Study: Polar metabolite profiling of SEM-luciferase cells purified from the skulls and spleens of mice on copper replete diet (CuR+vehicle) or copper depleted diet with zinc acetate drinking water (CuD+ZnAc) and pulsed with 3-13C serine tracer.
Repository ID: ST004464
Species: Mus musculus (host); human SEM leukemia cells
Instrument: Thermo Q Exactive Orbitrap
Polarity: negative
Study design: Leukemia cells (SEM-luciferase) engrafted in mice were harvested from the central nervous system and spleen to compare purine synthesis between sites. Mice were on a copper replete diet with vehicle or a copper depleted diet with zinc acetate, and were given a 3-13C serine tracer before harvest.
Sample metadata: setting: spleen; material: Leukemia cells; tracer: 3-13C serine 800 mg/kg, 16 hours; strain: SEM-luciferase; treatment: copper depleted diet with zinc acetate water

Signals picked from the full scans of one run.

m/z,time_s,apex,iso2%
263.042,405,4.7e5,-
212.018,405,4.5e5,-
80.012,405,4.5e5,-
432.085,405,3.6e5,-
413.076,405,2.8e5,-
394.069,405,2.5e5,-
122.968,405,2.1e5,-
81.046,405,2.1e5,-
140.036,405,2.0e5,-
381.050,406,2.7e6,-
340.205,406,1.1e6,-
380.053,406,9.2e5,-
351.075,406,8.3e5,-
364.054,406,5.5e5,-
197.997,406,5.0e5,-
272.023,406,4.5e5,-
383.066,406,4.3e5,-
495.081,406,4.2e5,-
267.073,406,3.5e5,-
91.030,406,3.3e5,-
227.005,406,2.8e5,-
215.057,406,2.5e5,-
161.046,406,2.4e5,-
407.085,406,2.4e5,-
87.045,406,2.3e5,-
277.038,407,7.6e5,-
226.182,407,4.5e5,-
156.031,407,2.7e5,-
362.043,408,2.1e6,-
102.056,408,9.9e5,-
98.025,408,5.5e5,-
808.124,408,5.2e5,-
281.249,408,3.9e5,-
361.059,408,3.1e5,-
365.055,410,1.8e6,-
366.074,410,9.8e5,-
256.237,410,9.2e5,-
369.086,410,6.7e5,-
305.025,410,6.0e5,-
315.034,410,5.9e5,-
